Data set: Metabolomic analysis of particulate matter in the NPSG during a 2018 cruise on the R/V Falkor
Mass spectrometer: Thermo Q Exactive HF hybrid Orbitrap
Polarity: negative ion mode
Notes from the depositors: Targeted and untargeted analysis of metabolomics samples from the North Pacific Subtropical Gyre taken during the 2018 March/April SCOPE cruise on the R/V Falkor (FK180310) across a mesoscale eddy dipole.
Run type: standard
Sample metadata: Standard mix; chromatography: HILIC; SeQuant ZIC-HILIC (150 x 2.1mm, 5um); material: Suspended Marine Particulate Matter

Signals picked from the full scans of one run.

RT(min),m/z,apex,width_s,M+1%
0.08,173.082,5.4e5,5,-
0.10,85.998,7.8e5,4,-
0.10,89.023,7.7e5,4,-
0.10,269.213,7.6e5,5,-
0.10,227.201,6.6e5,5,-
0.10,103.003,5.8e5,3,-
0.10,101.023,5.5e5,6,-
0.10,88.987,3.7e5,3,-
0.10,100.039,3.5e5,4,-
0.10,115.003,3.2e5,6,-
0.10,183.067,3.2e5,7,-
0.10,71.013,3.1e5,5,-
0.10,164.082,3.0e5,17,-
0.10,60.016,3.0e5,11,-
0.10,138.019,2.7e5,8,-
0.10,241.217,2.5e5,8,-
0.10,112.985,2.2e5,5,-
0.10,60.947,2.0e5,29,-
0.11,94.029,8.1e5,6,-
0.11,117.019,7.1e5,5,-
0.11,87.008,6.7e5,12,-
0.11,84.008,6.3e5,4,-
0.11,112.003,5.6e5,4,-
0.11,108.056,5.4e5,4,-
0.11,72.008,4.9e5,4,-
0.11,143.035,3.0e5,4,-
0.11,128.034,2.8e5,8,-
0.11,88.003,2.7e5,3,-
0.11,197.082,1.3e5,11,-
0.11,113.023,1.1e5,6,-
0.11,180.989,1.0e5,4,-
0.13,61.017,4.6e5,5,-
0.13,60.869,4.5e5,6,-
0.13,121.028,3.7e5,6,-
0.13,60.967,3.2e5,7,-
0.13,129.018,2.9e5,12,-
0.13,115.039,2.6e5,7,-
0.13,103.039,1.1e5,7,-
0.13,97.028,1.0e5,6,-
0.14,227.366,2.0e5,11,-
0.16,331.177,1.1e5,14,-
0.16,157.086,1.1e5,11,-
0.16,117.055,1.1e5,9,-
0.19,61.027,2.8e5,19,-
0.20,60.967,5.4e5,5,-
0.20,60.974,1.5e5,14,-
0.22,60.870,4.7e5,11,-
0.22,200.094,1.5e5,10,-
0.22,133.059,1.2e5,14,-
0.24,61.000,6.8e5,8,-
0.24,117.091,1.6e5,50,-
0.25,275.150,1.1e5,9,-
0.27,249.977,7.6e5,171,-
0.27,190.073,1.8e5,10,-
0.28,108.019,3.1e5,11,-
0.28,150.030,1.9e5,14,-
0.28,161.046,1.8e5,13,-
0.28,140.046,1.4e5,12,-
0.28,103.039,1.2e5,16,-
0.28,228.089,1.2e5,12,-
0.30,61.009,1.5e5,13,-
0.30,191.093,1.1e5,15,-
0.33,195.905,1.6e5,24,-
0.33,315.145,1.4e5,81,-
0.33,257.103,1.2e5,7,-
0.33,241.108,1.2e5,25,-
0.35,239.140,1.3e5,6,-
0.35,245.140,1.0e5,6,-
0.36,61.036,2.0e5,31,-
0.36,141.000,1.0e5,16,-
0.38,76.987,2.0e5,14,-
0.38,227.359,2.0e5,10,-
0.38,76.003,1.4e5,8,-
0.38,135.030,1.4e5,12,-
0.38,113.034,1.3e5,15,-
0.39,117.928,7.4e5,27,-
0.39,165.077,1.4e5,16,-
0.39,107.037,1.4e5,18,-
0.41,287.114,1.3e5,27,-
0.41,136.076,1.1e5,20,-
0.42,135.970,2.6e5,48,-
0.42,60.957,2.4e5,6,-
0.42,227.355,1.7e5,12,-
0.42,169.086,1.2e5,7,-
0.42,110.043,1.0e5,8,-
0.44,61.017,5.4e5,6,-
0.44,111.044,1.2e5,12,-
0.45,60.967,4.6e5,5,-
0.47,187.097,2.0e5,15,-
0.47,278.133,1.2e5,14,-
0.47,238.948,1.1e5,8,-
0.48,199.134,1.0e5,7,-
0.50,60.978,2.2e5,23,-
0.50,239.106,1.1e5,18,-
0.53,303.145,1.0e5,7,-
0.56,131.035,5.2e5,4,-
0.56,210.059,2.1e5,18,-
0.58,169.086,1.3e5,7,-
0.59,219.124,1.9e5,14,-
0.59,227.349,1.8e5,15,-
0.62,157.086,1.2e5,20,-
0.62,199.097,1.2e5,49,-
0.64,229.144,1.0e5,11,-
0.65,61.027,2.6e5,15,-
0.67,60.957,2.1e5,12,-
0.68,60.979,1.3e5,14,-
0.68,89.023,1.1e5,7,-
0.68,331.177,1.1e5,19,-
0.68,257.140,1.1e5,30,-
0.70,148.051,7.0e5,5,-
0.70,186.078,5.5e5,5,-
0.70,147.067,5.5e5,5,-
0.70,60.869,4.8e5,11,-
0.70,198.078,4.7e5,5,-
0.70,175.062,4.5e5,6,-
0.70,119.024,3.9e5,4,-
0.70,173.083,3.5e5,5,-
0.70,116.024,2.8e5,12,-
0.70,60.974,1.8e5,35,-
0.70,299.150,1.3e5,18,-
0.71,157.051,7.8e5,5,-
0.71,134.035,7.3e5,5,-
0.71,159.067,6.2e5,5,-
0.71,133.051,6.0e5,5,-
0.71,136.051,5.5e5,8,-
0.71,122.035,5.0e5,5,-
0.71,172.062,4.7e5,7,-
0.71,146.071,4.3e5,15,-
0.71,144.056,4.3e5,4,-
0.71,213.089,3.8e5,9,-
0.71,210.078,3.2e5,14,-
0.71,133.040,3.1e5,5,-
0.71,183.067,3.0e5,4,-
0.71,146.035,2.8e5,9,-
0.71,161.046,2.6e5,10,-
0.71,119.060,2.5e5,9,-
0.71,239.106,2.5e5,10,-
0.73,60.947,2.3e5,18,-
0.73,305.125,1.4e5,25,-
0.74,60.967,4.2e5,6,-
0.74,239.140,1.1e5,32,-
0.74,134.981,1.0e5,31,-
0.76,227.343,1.8e5,9,-
0.78,257.103,1.6e5,23,-
0.79,99.019,5.6e5,4,-
0.79,162.066,4.5e5,13,-
0.79,150.030,2.1e5,20,-
0.79,303.145,1.3e5,15,-
0.79,226.054,1.1e5,7,-
0.81,89.013,1.8e5,7,-
0.82,61.009,1.4e5,13,-
0.82,229.145,1.2e5,10,-
0.84,60.956,2.5e5,34,-
0.84,61.004,2.1e5,47,-
0.85,130.040,8.0e5,5,-
0.85,118.040,7.7e5,5,-
0.85,175.062,5.4e5,5,-
0.85,189.078,4.9e5,4,-
0.85,173.083,4.3e5,4,-
0.85,225.089,2.7e5,16,-
0.85,156.056,2.4e5,5,-
0.85,191.093,2.2e5,17,-
0.85,188.057,2.1e5,7,-
0.85,183.067,2.0e5,6,-
0.85,230.105,1.9e5,5,-
0.85,174.066,1.5e5,5,-
0.85,255.100,1.4e5,5,-
0.85,237.089,1.3e5,9,-
0.87,111.055,8.1e5,4,-
0.87,159.067,7.4e5,4,-
0.87,186.078,7.4e5,4,-
0.87,133.051,6.8e5,6,-
0.87,124.051,6.8e5,4,-
0.87,95.024,6.6e5,5,-
0.87,110.035,6.5e5,5,-
0.87,138.066,6.0e5,4,-
0.87,147.067,5.8e5,4,-
0.87,107.024,5.7e5,8,-
0.87,96.056,5.1e5,5,-
0.87,108.019,4.7e5,6,-
0.87,134.071,4.4e5,5,-
0.87,99.019,4.4e5,6,-
0.87,149.046,4.2e5,5,-
0.87,121.040,4.1e5,10,-
0.87,98.024,4.0e5,5,-
0.87,125.035,3.8e5,5,-
0.87,93.008,3.8e5,4,-
0.87,187.062,3.6e5,5,-
0.87,172.062,3.6e5,9,-
0.87,97.040,3.5e5,10,-
0.87,137.035,3.4e5,8,-
0.87,161.046,3.3e5,7,-
0.87,108.056,3.3e5,4,-
0.87,216.089,3.1e5,7,-
0.87,184.062,2.8e5,17,-
0.87,190.073,2.8e5,13,-
0.87,165.077,2.8e5,5,-
0.87,135.067,2.6e5,20,-
0.87,164.082,2.5e5,10,-
0.87,200.094,2.4e5,12,-
0.87,96.008,2.2e5,30,-
0.87,84.044,1.9e5,5,-
0.87,200.057,1.8e5,6,-
0.87,193.072,1.7e5,18,-
0.87,94.004,1.6e5,12,-
0.87,72.992,1.3e5,17,-
0.87,172.976,1.3e5,36,-
0.90,61.036,2.3e5,28,-
0.91,249.970,2.6e5,172,-
0.91,60.974,1.8e5,27,-
0.91,134.894,1.2e5,4,-
0.93,60.967,4.0e5,13,-
0.94,227.338,2.1e5,11,-
0.94,278.133,1.0e5,15,-
0.96,61.010,1.8e5,6,-
0.96,280.265,1.3e5,9,-
0.96,103.039,1.0e5,5,-
0.99,110.035,6.3e5,5,-
0.99,121.040,4.1e5,7,-
0.99,138.066,3.9e5,9,-
0.99,135.055,3.1e5,8,-
0.99,123.019,1.4e5,10,-
1.00,300.980,1.9e5,7,-
1.00,63.999,1.3e5,11,-
1.02,257.103,1.6e5,84,-
1.02,238.949,1.5e5,38,-
1.03,166.054,7.1e5,288,-
1.03,210.059,2.9e5,17,-
1.03,157.015,1.9e5,29,-
1.03,158.007,1.5e5,17,-
1.03,89.023,1.2e5,8,-
1.03,331.176,1.2e5,5,-
1.05,215.074,2.5e5,13,-
1.05,113.060,1.8e5,26,-
1.05,157.086,1.3e5,15,-
1.05,257.140,1.1e5,20,-
1.05,405.213,1.1e5,14,-
1.07,227.335,1.7e5,11,-
1.07,94.029,1.3e5,33,-
1.08,61.017,4.6e5,6,-
1.08,60.967,4.3e5,3,-
1.08,246.930,1.3e5,32,-
1.10,214.081,2.3e5,13,-
1.10,134.894,1.7e5,11,-
1.10,141.000,1.2e5,35,-
1.11,102.055,1.1e5,14,-
1.14,171.067,7.9e5,4,-
1.14,131.035,7.7e5,4,-
1.14,147.067,5.0e5,4,-
1.14,175.062,5.0e5,4,-
1.14,108.056,3.5e5,5,-
1.14,213.089,2.5e5,7,-
1.14,162.078,1.9e5,11,-
1.14,174.067,1.7e5,7,-
1.14,164.082,1.5e5,13,-
1.14,239.106,1.5e5,16,-
1.14,196.062,1.4e5,9,-
1.16,118.917,1.2e5,8,-
1.19,60.967,5.1e5,5,-
1.19,89.013,2.2e5,10,-
1.19,287.114,1.2e5,21,-
1.20,133.051,6.7e5,6,-
1.20,66.009,6.1e5,6,-
1.20,111.055,6.0e5,4,-
1.20,99.019,5.1e5,5,-
1.20,107.024,4.9e5,8,-
1.20,110.035,4.5e5,7,-
1.20,95.024,4.4e5,5,-
1.20,162.066,3.9e5,15,-
1.20,114.019,3.3e5,7,-
1.20,108.019,3.2e5,8,-
1.20,93.008,3.0e5,6,-
1.20,69.008,2.7e5,8,-
1.20,135.067,2.3e5,11,-
1.20,190.073,2.1e5,12,-
1.20,140.046,1.4e5,8,-
1.20,113.035,1.2e5,11,-
1.20,117.019,1.0e5,13,-
1.22,157.051,8.0e5,7,-
1.22,163.062,7.5e5,5,-
1.22,134.035,7.5e5,5,-
1.22,186.078,6.7e5,11,-
1.22,150.066,6.2e5,5,-
1.22,122.035,5.7e5,9,-
1.22,144.056,5.2e5,10,-
1.22,159.067,5.1e5,5,-
1.22,147.067,4.5e5,5,-
1.22,189.078,4.2e5,4,-
1.22,175.062,3.8e5,5,-
1.22,146.071,3.8e5,16,-
1.22,173.082,3.4e5,8,-
1.22,213.089,3.3e5,7,-
1.22,90.009,3.0e5,13,-
1.22,133.040,2.9e5,7,-
1.22,146.035,2.7e5,10,-
1.22,165.077,2.5e5,5,-
1.22,183.067,2.4e5,13,-
1.22,200.094,2.2e5,7,-
1.22,184.062,2.0e5,13,-
1.22,116.024,2.0e5,16,-
1.22,210.078,2.0e5,13,-
1.22,150.030,1.7e5,8,-
1.22,228.089,1.6e5,13,-
1.22,247.119,1.3e5,14,-
1.22,138.030,1.1e5,6,-
1.22,179.057,1.1e5,14,-
1.22,199.097,1.1e5,7,-
1.22,135.030,9.9e4,10,-
1.23,149.994,3.4e5,173,-
1.23,227.332,1.8e5,7,-
1.23,74.024,1.7e5,17,-
1.23,61.009,1.5e5,25,-
1.25,275.150,1.5e5,63,-
1.26,375.203,1.6e5,118,-
1.26,278.133,1.2e5,33,-
1.26,233.191,1.0e5,14,-
1.28,172.976,1.4e5,28,-
1.29,146.024,1.4e5,38,-
1.31,60.870,4.7e5,20,-
1.33,363.167,1.2e5,14,-
1.33,287.150,1.1e5,6,-
1.36,61.017,5.1e5,11,-
1.36,227.092,1.1e5,28,-
1.37,60.974,1.9e5,35,-
1.40,241.108,1.5e5,47,-
1.42,227.129,1.8e5,23,-
1.42,226.054,1.4e5,14,-
1.45,130.040,7.1e5,5,-
1.45,121.051,6.4e5,7,-
1.45,131.035,5.7e5,5,-
1.45,157.051,5.2e5,6,-
1.45,133.051,4.5e5,5,-
1.45,137.035,1.9e5,5,-
1.45,158.008,1.4e5,13,-
1.45,103.039,1.2e5,10,-
1.46,61.027,2.7e5,47,-
1.46,60.947,2.1e5,33,-
1.46,238.948,1.4e5,10,-
1.46,227.329,1.3e5,5,-
1.48,239.140,1.5e5,12,-
1.48,265.148,1.4e5,13,-
1.48,135.067,1.2e5,8,-
1.49,271.071,5.2e5,5,-
1.49,92.049,1.2e5,12,-
1.49,133.984,1.1e5,5,-
1.49,297.153,1.0e5,7,-
1.51,61.017,7.5e5,4,-
1.51,60.967,5.0e5,5,-
1.51,247.083,3.1e5,6,-
1.51,247.101,1.8e5,5,-
1.51,261.135,1.4e5,13,-
1.51,247.119,1.3e5,5,-
1.52,265.062,3.9e5,6,-
1.52,336.328,3.0e5,40,-
1.52,257.043,2.9e5,5,-
1.52,465.156,1.7e5,7,-
1.52,199.133,1.2e5,11,-
1.52,243.088,1.0e5,7,-
1.54,327.278,2.2e5,6,-
1.54,61.010,1.7e5,22,-
1.55,273.186,4.9e5,6,32
1.55,322.244,2.2e5,8,-
1.55,275.202,2.1e5,6,-
1.55,227.325,1.9e5,17,-
1.55,263.114,1.8e5,42,-
1.57,323.223,3.4e5,16,-
1.57,247.171,3.2e5,6,-
1.57,359.223,2.0e5,10,-
1.57,251.202,1.6e5,7,-
1.57,144.964,1.6e5,6,-
1.57,191.093,1.1e5,6,-
1.58,227.201,5.3e5,8,-
1.58,200.173,1.9e5,19,-
1.58,365.270,1.8e5,6,-
1.58,241.108,1.3e5,14,-
1.58,326.272,1.1e5,7,-
1.60,343.273,4.9e5,9,30
1.60,293.176,3.0e5,14,-
1.60,413.077,3.0e5,6,-
1.60,225.186,2.1e5,9,-
1.60,161.046,1.6e5,6,-
1.60,165.077,1.1e5,15,-
1.60,289.181,1.1e5,5,-
1.62,359.268,8.1e5,17,-
1.62,342.267,3.1e5,7,-
1.62,149.046,1.7e5,25,-
1.62,333.208,1.7e5,11,-
1.62,190.073,1.6e5,16,-
1.62,146.035,1.5e5,19,-
1.62,96.976,1.1e5,17,-
1.63,338.239,1.7e5,14,-
1.63,269.212,1.6e5,9,-
1.63,215.165,1.4e5,27,-
1.63,229.144,1.3e5,23,-
1.63,151.039,1.1e5,6,-
1.63,89.023,1.1e5,29,-
1.65,185.154,2.4e5,29,-
1.65,208.059,2.0e5,8,-
1.65,213.073,1.6e5,10,-
1.66,248.080,3.9e5,6,-
